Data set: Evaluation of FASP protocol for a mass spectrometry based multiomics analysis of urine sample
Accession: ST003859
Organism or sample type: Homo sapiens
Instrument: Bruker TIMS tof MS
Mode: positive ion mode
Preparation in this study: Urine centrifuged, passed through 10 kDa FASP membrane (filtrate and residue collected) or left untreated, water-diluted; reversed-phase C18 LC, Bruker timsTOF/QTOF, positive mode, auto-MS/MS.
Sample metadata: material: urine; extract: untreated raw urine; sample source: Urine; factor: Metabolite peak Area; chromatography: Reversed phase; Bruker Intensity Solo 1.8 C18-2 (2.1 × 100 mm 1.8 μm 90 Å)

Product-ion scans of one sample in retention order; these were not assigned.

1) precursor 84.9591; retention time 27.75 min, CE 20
**dominant** 43.983
**intermediate** 44.293; 45.245; 47.184; 61.028; 67.106; 76.242; 77.794

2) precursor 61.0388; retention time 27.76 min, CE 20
**dominant** 47.140; 47.244; 54.080; 55.126; 59.428

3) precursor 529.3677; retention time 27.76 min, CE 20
**dominant** 131.072
**intermediate** 204.853; 42.941; 50.059; 83.112; 115.102; 204.164; 220.829; 265.916; 395.174; 507.417

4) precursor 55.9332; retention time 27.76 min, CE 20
**dominant** 55.934
**intermediate** 46.187

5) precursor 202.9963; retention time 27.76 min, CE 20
**dominant** 70.956; 58.993
**intermediate** 49.336; 50.630; 52.260; 56.508; 64.525; 80.246; 86.318; 93.554; 107.167; 120.561; 155.079

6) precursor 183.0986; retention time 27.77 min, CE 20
**dominant** 69.087; 77.097; 94.894; 111.887; 180.096

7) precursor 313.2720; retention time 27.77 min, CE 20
**dominant** 46.036; 253.950; 71.084
**intermediate** 67.880; 78.045; 78.959; 92.920; 98.945; 138.041; 163.023; 209.123; 221.919; 240.009

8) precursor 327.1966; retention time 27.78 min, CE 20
**dominant** 45.032; 130.978
**intermediate** 218.041; 84.075; 122.015; 255.132; 306.983

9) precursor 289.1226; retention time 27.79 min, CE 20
**dominant** 71.084; 146.998; 289.122
**intermediate** 57.049; 93.944; 127.904; 178.795; 182.194; 199.140; 217.854; 220.773; 243.977; 271.952; 282.030

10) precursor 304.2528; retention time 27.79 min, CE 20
**dominant** 43.053; 209.894
**intermediate** 141.960
**minor** 40.062; 49.949; 56.056; 153.984; 185.140; 233.232; 260.302; 285.794; 291.267

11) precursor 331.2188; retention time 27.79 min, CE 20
**dominant** 331.217; 183.908; 140.948; 55.933; 197.008; 186.932; 113.973; 178.916; 313.271; 165.990; 163.901
**intermediate** 40.961; 209.870; 242.950

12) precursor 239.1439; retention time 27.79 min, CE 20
**dominant** 45.032; 165.050; 194.867; 161.050
**minor** 44.956; 110.054; 166.166; 217.242; 234.068

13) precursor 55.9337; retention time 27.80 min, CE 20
**dominant** 55.933
**intermediate** 47.450; 53.309

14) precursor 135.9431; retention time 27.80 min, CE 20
**dominant** 55.934
**intermediate** 71.077; 88.880; 102.002

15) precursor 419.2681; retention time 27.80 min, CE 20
**dominant** 376.268; 419.266; 199.853
**intermediate** 61.016; 87.055; 189.927; 220.847; 327.335; 331.694; 336.844; 358.314; 387.865; 390.650; 411.900

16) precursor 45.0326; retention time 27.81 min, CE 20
**dominant** 40.880

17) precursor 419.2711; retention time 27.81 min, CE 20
**dominant** 419.270
**intermediate** 319.202; 304.260; 341.298
**minor** 238.164; 46.968; 95.966; 120.851; 125.090; 172.021; 196.126; 219.206; 227.905; 235.021

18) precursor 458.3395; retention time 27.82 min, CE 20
**dominant** 56.048; 397.213
**intermediate** 61.896; 121.128; 170.110; 196.078; 209.901; 231.187; 266.701; 272.813; 282.974; 318.007; 365.658; 426.477

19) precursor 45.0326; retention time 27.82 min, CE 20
**dominant** 41.176

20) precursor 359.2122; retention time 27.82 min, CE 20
**dominant** 61.039; 203.845; 55.934; 359.213; 256.948
**intermediate** 208.901; 96.110; 107.893; 170.939; 234.814; 237.830; 347.848; 352.689

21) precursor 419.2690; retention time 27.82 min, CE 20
**dominant** 419.272; 89.125; 52.910; 57.001; 62.078; 93.935; 131.066; 159.824; 182.789; 216.270; 275.264; 281.751; 308.858; 313.778

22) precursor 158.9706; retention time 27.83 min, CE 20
**dominant** 56.939; 55.932
**intermediate** 53.939; 71.024; 90.892

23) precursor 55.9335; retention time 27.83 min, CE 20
**dominant** 55.933
**intermediate** 40.087; 42.134; 47.138; 49.917; 51.375

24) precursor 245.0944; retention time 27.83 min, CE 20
**dominant** 79.054; 43.054
**intermediate** 57.068; 40.912; 41.387; 44.586; 49.983; 51.495; 59.063; 61.856; 67.013; 67.518; 75.555; 76.993

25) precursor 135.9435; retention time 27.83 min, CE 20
**dominant** 56.631; 74.379; 87.808; 115.804; 119.954

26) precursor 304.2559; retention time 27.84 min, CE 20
**dominant** 57.069; 209.872; 132.902
**intermediate** 77.029; 78.112; 146.023; 172.864; 185.125; 257.757; 284.753

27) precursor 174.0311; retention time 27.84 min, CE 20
**dominant** 40.840; 53.967; 67.371; 69.433; 70.263; 70.865; 82.392; 85.447; 86.765; 92.149; 95.102; 98.283; 98.785; 127.109

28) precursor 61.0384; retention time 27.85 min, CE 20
**dominant** 43.982; 44.251; 46.839; 55.541; 56.407; 58.682

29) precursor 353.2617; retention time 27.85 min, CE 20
**dominant** 159.115; 45.032; 165.090; 280.949; 214.856
**intermediate** 62.052; 92.004; 123.059; 146.099; 154.859; 198.976; 260.043; 284.244; 290.211

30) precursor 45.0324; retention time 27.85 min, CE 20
**dominant** 41.091
